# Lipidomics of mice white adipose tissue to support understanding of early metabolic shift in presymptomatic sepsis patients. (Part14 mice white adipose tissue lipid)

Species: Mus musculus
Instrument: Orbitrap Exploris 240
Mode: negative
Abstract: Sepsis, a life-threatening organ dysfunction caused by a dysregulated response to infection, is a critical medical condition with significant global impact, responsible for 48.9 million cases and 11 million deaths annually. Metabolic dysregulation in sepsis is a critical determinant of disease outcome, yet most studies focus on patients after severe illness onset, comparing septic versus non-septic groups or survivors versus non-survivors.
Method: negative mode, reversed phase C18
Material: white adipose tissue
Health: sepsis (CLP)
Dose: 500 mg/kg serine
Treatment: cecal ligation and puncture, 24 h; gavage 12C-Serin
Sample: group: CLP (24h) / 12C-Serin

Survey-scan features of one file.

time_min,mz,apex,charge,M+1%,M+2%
0.82,566.017,2.0e5,-,-,-
0.82,637.027,1.9e5,-,-,-
0.82,432.936,1.6e5,-,-,-
0.82,255.770,1.5e5,-,-,-
0.82,436.008,1.4e5,-,-,-
0.83,451.016,5.9e5,1,31,-
0.83,682.054,5.1e5,1,64,36
0.83,607.986,3.5e5,-,-,-
0.83,417.046,3.5e5,1,28,-
0.83,407.933,3.3e5,1,39,-
0.83,417.962,2.6e5,-,-,-
0.83,459.912,2.5e5,-,-,-
0.83,393.961,2.1e5,-,-,-
0.84,459.040,1.2e6,1,36,-
0.84,530.086,1.0e6,1,34,50
0.84,487.993,1.0e6,1,32,25
0.84,540.115,7.2e5,-,-,-
0.84,511.162,6.2e5,1,46,-
0.84,346.054,3.4e5,-,-,-
0.84,414.995,2.9e5,-,-,-
0.84,494.109,2.5e5,-,-,-
0.85,325.997,7.1e5,-,-,-
0.85,336.025,6.4e5,-,-,-
0.85,327.993,5.1e5,-,-,-
0.85,309.174,4.3e5,-,-,-
0.86,279.164,1.6e5,-,-,-
0.87,311.169,1.1e6,1,17,-
0.87,299.026,9.7e5,1,19,15
0.87,642.034,9.0e5,1,53,60
0.87,606.057,8.6e5,1,54,37
0.87,623.109,4.8e5,1,52,-
0.87,756.073,3.8e5,1,49,47
0.87,401.051,3.5e5,-,-,-
0.87,461.037,3.1e5,-,-,-
0.89,445.976,1.2e6,1,24,-
0.89,421.227,9.3e5,1,22,-
0.89,313.078,9.1e5,1,23,-
0.89,451.966,9.1e5,1,34,-
0.89,470.978,6.7e5,1,33,25
0.89,497.954,6.3e5,1,35,54
0.89,456.005,6.2e5,1,32,-
0.89,507.983,5.4e5,1,39,25
0.89,525.988,4.6e5,-,-,-
0.89,460.950,4.4e5,1,39,53
0.89,474.991,3.7e5,1,24,-
0.89,473.054,3.7e5,1,39,-
0.89,678.081,3.5e5,-,-,-
0.89,403.048,3.0e5,-,-,-
0.89,472.055,2.7e5,-,-,-
0.89,396.001,2.3e5,-,-,-
0.89,445.060,2.3e5,-,-,-
0.89,464.962,2.2e5,-,-,-
0.89,697.127,2.2e5,-,-,-
0.89,402.974,2.1e5,-,-,-
0.89,481.950,2.0e5,-,-,-
0.89,433.042,1.7e5,-,-,-
0.89,517.957,1.4e5,-,-,-
0.90,388.155,1.2e6,1,26,-
0.90,497.034,3.3e5,-,-,-
0.90,740.042,3.2e5,1,67,-
0.90,353.200,2.3e5,-,-,-
0.90,535.019,2.2e5,-,-,-
0.90,491.979,2.0e5,-,-,-
0.90,479.030,2.0e5,-,-,-
0.90,718.051,1.9e5,-,-,-
0.90,724.083,1.5e5,1,61,-
0.91,666.059,9.6e5,1,57,42
0.91,489.014,3.9e5,-,-,-
0.91,294.885,1.6e5,-,-,-
0.92,209.013,1.1e6,-,-,-
0.92,427.921,2.7e5,1,21,-
0.92,210.012,1.7e5,-,-,-
0.93,423.927,1.0e6,1,31,76
0.93,234.761,2.5e5,-,-,-
0.93,431.961,1.8e5,-,-,-
0.94,239.949,1.5e5,-,-,-
0.95,491.998,1.7e5,-,-,-
0.96,473.074,2.1e5,-,-,-
0.97,325.184,8.2e5,1,21,-
0.97,293.179,5.0e5,-,-,-
0.97,217.865,1.9e5,-,-,-
0.97,229.874,1.8e5,-,-,-
0.98,229.920,1.5e5,-,-,-
1.01,509.936,6.4e5,-,-,-
1.01,551.983,4.2e5,1,44,71
1.01,562.012,4.2e5,1,51,33
1.01,740.042,2.5e5,1,63,45
1.01,518.968,2.1e5,-,-,-
1.02,489.049,4.6e5,1,29,16
1.02,507.974,3.7e5,1,36,-
1.02,359.084,3.2e5,-,-,-
1.02,497.948,2.4e5,-,-,-
1.02,519.006,2.1e5,1,34,-
1.02,716.052,1.9e5,1,62,-
1.02,518.003,1.6e5,-,-,-
1.02,534.059,1.4e5,-,-,-
1.03,219.845,4.9e5,-,-,-
1.03,295.228,1.7e5,-,-,-
1.03,565.012,1.7e5,-,-,-
1.04,475.053,2.2e5,-,-,-
1.04,583.937,1.5e5,-,-,-
1.05,533.998,8.7e5,1,38,-
1.05,517.935,8.4e5,1,23,-
1.05,524.278,3.0e5,-,-,-
1.05,536.946,2.6e5,-,-,-
1.05,477.050,2.5e5,-,-,-
1.05,757.075,1.9e5,-,-,-
1.06,425.053,1.0e6,1,30,53
1.06,754.094,3.5e5,1,73,-
1.06,573.032,2.5e5,-,-,-
1.06,201.071,1.6e5,-,-,-
1.06,365.884,1.5e5,-,-,-
1.07,845.165,1.3e6,1,58,46
1.07,203.087,1.0e6,-,-,-
1.07,867.083,8.5e5,-,-,-
1.07,547.074,4.9e5,1,36,-
1.07,801.138,4.4e5,1,78,-
1.07,203.074,3.6e5,-,-,-
1.07,470.020,2.2e5,-,-,-
1.07,227.495,1.5e5,-,-,-
1.07,293.212,1.5e5,-,-,-
1.07,580.006,1.4e5,-,-,-
1.08,564.331,1.0e6,1,33,-
1.08,814.060,9.9e5,1,70,57
1.08,571.973,7.7e5,1,46,48
1.08,582.002,7.3e5,-,-,-
1.08,530.024,6.8e5,1,35,-
1.08,517.969,6.0e5,1,41,30
1.08,509.965,5.3e5,1,40,-
1.08,826.117,5.1e5,1,60,-
1.08,583.002,4.6e5,1,52,-
1.08,600.007,4.4e5,1,42,-
1.08,475.071,3.9e5,-,-,-
1.08,571.054,3.6e5,1,56,-
1.08,553.048,3.3e5,1,43,-
1.08,510.937,3.2e5,-,-,-
1.08,477.068,2.8e5,-,-,-
1.08,519.078,2.8e5,-,-,-
1.08,549.010,2.6e5,-,-,-
1.08,555.970,1.7e5,-,-,-
1.08,873.121,1.6e5,-,-,-
1.08,565.997,1.6e5,-,-,-
1.09,519.995,1.1e6,1,38,-
1.09,544.997,8.0e5,1,36,27
1.09,497.910,6.1e5,1,37,82
1.09,339.200,5.0e5,1,27,-
1.09,534.969,4.7e5,1,51,63
1.09,500.278,3.5e5,1,39,-
1.09,547.939,2.9e5,-,-,-
1.09,221.155,2.5e5,-,-,-
1.09,538.981,2.4e5,-,-,-
1.09,546.073,2.2e5,-,-,-
1.09,501.905,1.6e5,-,-,-
1.09,553.276,1.5e5,-,-,-
1.10,549.937,3.5e5,1,51,-
1.10,589.979,3.4e5,-,-,-
1.10,337.205,1.5e5,-,-,-
1.12,419.050,2.6e5,-,-,-
1.13,476.278,1.4e5,-,-,-
1.14,551.983,4.4e5,1,43,-
1.14,562.012,3.9e5,1,39,26
1.14,533.058,3.7e5,1,39,-
1.15,528.273,5.2e5,1,27,-
1.17,609.038,5.7e5,1,45,31
1.17,617.934,2.3e5,1,51,94
1.17,627.963,1.5e5,1,34,59
1.19,221.025,2.8e5,-,-,-
1.19,209.834,1.6e5,-,-,-
1.19,239.949,1.4e5,-,-,-
1.24,256.955,5.9e5,-,-,-
1.24,626.002,2.7e5,1,52,75
1.24,607.077,2.2e5,1,52,36
1.24,636.031,2.1e5,1,56,39
1.24,299.002,1.9e5,-,-,-
1.25,255.822,1.5e5,-,-,-
1.26,518.004,1.3e6,1,38,-
1.26,497.946,1.2e6,1,35,79
1.26,283.031,5.0e5,-,-,-
1.26,501.941,2.6e5,1,37,14
1.26,505.980,1.9e5,1,32,-
1.26,204.974,1.8e5,-,-,-
1.26,530.981,1.7e5,1,24,28
1.26,371.066,1.5e5,1,20,-
1.27,571.929,2.1e5,-,-,-
1.27,564.034,1.7e5,-,-,-
1.28,210.950,7.3e5,-,-,-
1.28,219.845,6.0e5,-,-,-
1.28,205.840,4.4e5,-,-,-
1.28,207.837,4.2e5,-,-,-
1.28,215.868,4.0e5,-,-,-
1.28,217.866,2.6e5,-,-,-
1.28,229.920,1.6e5,-,-,-
1.29,221.842,4.2e5,-,-,-
1.29,225.897,2.0e5,-,-,-
1.30,229.874,2.0e5,-,-,-
1.34,519.996,3.1e5,-,-,-
1.34,534.968,1.8e5,-,-,-
1.35,579.063,7.6e5,1,38,25
1.35,499.072,5.1e5,1,38,53
1.35,597.988,4.6e5,1,59,58
1.35,463.095,3.4e5,-,-,-
1.35,904.110,3.4e5,1,71,67
1.35,555.978,3.1e5,1,28,-
1.35,417.135,2.8e5,1,34,-
1.35,563.068,2.7e5,1,34,-
1.35,426.031,2.6e5,-,-,-
1.35,436.060,2.6e5,-,-,-
1.35,571.971,2.3e5,1,32,61
1.35,581.998,2.1e5,1,44,-
1.35,829.113,1.9e5,1,48,-
1.35,526.091,1.9e5,1,29,-
1.35,428.028,1.9e5,-,-,-
1.35,509.101,1.8e5,-,-,-
1.35,828.112,1.8e5,-,-,-
1.35,530.023,1.6e5,1,32,-
1.36,540.331,5.9e5,1,27,-
1.37,515.956,5.8e5,1,29,15
1.37,544.997,1.9e5,-,-,-
1.38,575.924,3.2e5,-,-,-
1.38,567.942,1.7e5,-,-,-
1.39,571.929,1.3e6,1,36,80
1.39,591.986,1.1e6,1,48,36
1.39,299.044,2.5e5,-,-,-
1.39,549.014,1.8e5,1,48,-
1.40,225.008,8.9e5,-,-,-
1.40,902.131,7.7e5,1,68,-
1.40,962.097,4.4e5,1,91,94
1.40,298.047,3.9e5,-,-,-
1.41,608.988,6.2e5,-,-,-
1.41,619.016,5.8e5,1,40,-
1.41,663.997,3.7e5,-,-,-
1.41,641.377,2.3e5,-,-,-
1.41,203.074,2.3e5,-,-,-
1.42,645.992,1.1e6,1,52,68
1.42,656.020,1.0e6,1,39,30
1.42,590.978,1.0e6,-,-,-
1.42,203.087,8.8e5,-,-,-
1.42,497.093,8.6e5,1,39,60
1.42,621.091,7.9e5,1,46,31
1.42,604.043,6.8e5,1,50,-
1.42,627.067,5.7e5,1,46,-
1.42,551.087,5.4e5,1,47,39
1.42,590.042,5.1e5,1,47,-
1.42,549.090,4.3e5,1,53,-
1.42,595.015,4.3e5,-,-,-
1.42,1438.273,3.6e5,1,114,-
1.42,544.038,3.2e5,-,-,-
1.42,1442.272,3.1e5,1,41,-
1.42,623.028,3.0e5,-,-,-
1.42,1022.154,2.9e5,-,-,-
1.42,445.084,2.7e5,-,-,-
1.42,622.959,2.7e5,-,-,-
1.42,566.346,2.7e5,-,-,-
1.42,201.071,2.5e5,-,-,-
1.42,533.118,2.3e5,-,-,-
1.42,1021.158,2.2e5,-,-,-
1.42,1010.130,2.2e5,-,-,-
1.42,545.039,2.1e5,-,-,-
1.42,572.384,2.1e5,-,-,-
1.42,227.495,1.7e5,-,-,-
1.42,592.100,1.4e5,-,-,-
1.43,509.100,9.7e5,1,34,28
1.43,974.154,6.3e5,1,81,-
1.43,487.112,6.3e5,1,38,-
1.43,507.121,5.7e5,1,39,-
1.43,499.070,4.7e5,-,-,-
1.43,674.026,4.0e5,-,-,-
1.43,593.097,3.7e5,1,55,-
1.43,629.988,2.9e5,-,-,-
1.43,419.051,2.6e5,-,-,-
1.43,1011.132,2.3e5,-,-,-
1.43,688.040,2.0e5,1,69,60
1.43,551.012,1.9e5,-,-,-
1.43,1020.159,1.9e5,-,-,-
1.43,227.492,1.8e5,-,-,-
1.43,640.016,1.7e5,1,64,90
1.43,491.090,1.7e5,-,-,-
1.43,610.064,1.5e5,-,-,-
1.45,620.092,2.5e5,-,-,-
1.45,526.090,2.2e5,-,-,-
1.45,621.014,1.9e5,-,-,-
1.45,1036.133,1.7e5,1,79,-
1.45,664.998,1.5e5,-,-,-
1.46,594.014,9.7e5,-,-,-
1.46,645.073,5.1e5,1,45,-
1.46,609.987,3.1e5,-,-,-
1.46,629.066,1.8e5,-,-,-
1.46,493.069,1.7e5,-,-,-
1.46,631.986,1.6e5,-,-,-
1.47,623.955,9.8e5,1,36,40
1.47,621.957,7.4e5,-,-,-
1.47,583.985,6.3e5,1,43,-
1.47,610.985,4.2e5,1,35,-
1.47,591.977,3.4e5,-,-,-
1.47,676.025,1.7e5,-,-,-
1.47,650.045,1.6e5,-,-,-
1.48,613.000,2.1e5,-,-,-
1.48,665.995,1.9e5,-,-,-
1.49,485.338,7.1e5,1,30,-
1.50,678.977,2.2e5,1,27,-
1.50,478.294,1.8e5,-,-,-
1.51,571.929,3.0e5,1,56,101
1.52,581.957,1.3e6,1,43,57
1.52,563.033,1.1e6,1,43,30
1.52,591.987,7.8e5,1,44,26
1.52,462.080,7.7e5,1,19,96
1.52,225.008,4.3e5,-,-,-
1.52,493.242,2.6e5,1,31,-
1.52,466.074,2.4e5,-,-,-
1.52,433.102,1.9e5,1,27,-
1.52,666.004,1.9e5,1,45,36
1.52,417.207,1.7e5,-,-,-
1.52,436.132,1.6e5,-,-,-
1.53,637.052,4.4e5,1,52,29
1.53,655.976,3.8e5,1,54,66
1.53,549.070,2.2e5,1,42,22
1.53,645.947,1.8e5,1,41,102
1.54,627.982,5.6e5,1,42,64
1.54,609.059,4.6e5,1,45,35
1.54,638.010,2.7e5,1,50,-
1.54,653.086,2.3e5,1,42,-
1.57,449.043,3.7e5,1,40,27
1.57,493.069,2.9e5,1,41,22
1.58,663.958,4.6e5,1,50,90
1.58,609.035,4.0e5,-,-,-
1.58,521.082,2.8e5,1,46,27
1.58,371.066,2.3e5,1,32,16
1.58,617.934,1.9e5,1,38,93
1.58,667.953,1.7e5,1,41,22
1.59,655.062,9.6e5,1,52,42
1.59,673.987,6.8e5,1,54,69
1.59,684.015,3.8e5,1,50,36
1.60,217.866,3.0e5,-,-,-
1.60,229.920,2.0e5,-,-,-
1.60,239.949,1.9e5,-,-,-
1.60,230.766,1.5e5,-,-,-
1.62,209.834,1.7e5,-,-,-
1.65,700.021,2.1e5,1,54,75
1.67,219.175,2.4e5,1,16,-
1.67,681.096,1.7e5,1,67,43
1.68,207.837,4.9e5,-,-,-
1.68,655.976,3.7e5,1,52,58
1.68,666.005,1.7e5,1,52,-
1.69,683.057,9.6e5,1,53,37
1.69,691.953,6.8e5,1,49,95
1.69,567.088,6.6e5,1,43,35
1.69,701.982,4.3e5,1,50,67
1.69,695.948,2.6e5,1,37,-
1.69,683.921,2.5e5,1,36,48
1.69,521.082,2.2e5,1,43,36
1.69,681.924,1.7e5,1,55,-
1.70,204.974,1.6e5,-,-,-
1.72,637.054,3.5e5,1,57,36
1.72,547.093,2.5e5,1,42,30
1.72,566.017,1.9e5,1,38,49
1.72,431.123,1.7e5,1,30,-
1.72,555.988,1.6e5,1,49,105
1.73,219.845,6.4e5,-,-,-
1.73,533.040,3.6e5,1,33,21
1.73,551.965,2.7e5,1,39,49
1.73,645.948,2.5e5,1,48,93
1.73,541.936,1.6e5,1,31,72
1.79,606.038,6.1e5,1,45,32
1.79,261.892,1.4e5,-,-,-
1.80,341.049,2.8e5,-,-,-
1.81,445.079,5.7e5,1,32,-
1.81,221.842,4.3e5,-,-,-
1.81,541.981,3.5e5,1,39,60
1.81,506.050,3.1e5,1,34,47
1.81,485.963,3.1e5,1,29,-
1.81,440.027,2.5e5,1,35,22
1.81,552.009,2.4e5,1,48,24
1.81,523.056,1.8e5,1,28,-
1.81,471.941,1.8e5,1,35,108
1.81,517.080,1.6e5,1,36,-
1.81,440.119,1.6e5,-,-,-
1.81,490.003,1.6e5,1,35,-
1.82,210.950,6.8e5,-,-,-
1.82,516.079,2.8e5,-,-,-
1.83,626.002,1.0e6,1,44,54
1.83,607.077,7.4e5,1,60,34
1.83,256.955,6.0e5,-,-,-
1.83,581.994,4.1e5,1,44,58
1.83,563.069,3.3e5,1,46,23
1.83,655.060,2.6e5,1,48,43
1.83,673.985,2.0e5,-,-,-
1.83,229.874,1.9e5,-,-,-
1.83,661.978,1.9e5,1,55,46
1.83,592.023,1.5e5,1,43,-
1.83,571.965,1.4e5,1,43,87
1.83,663.957,1.4e5,1,49,104
1.84,700.021,1.6e5,1,63,-
1.84,675.983,1.6e5,1,39,37
1.84,710.049,1.4e5,1,41,-
1.84,672.008,1.4e5,1,57,-
1.85,636.031,5.9e5,1,44,35
1.86,651.107,3.9e5,1,48,-
1.86,653.082,2.3e5,1,61,-
1.86,573.090,1.7e5,1,45,70
1.86,684.015,1.4e5,1,45,59
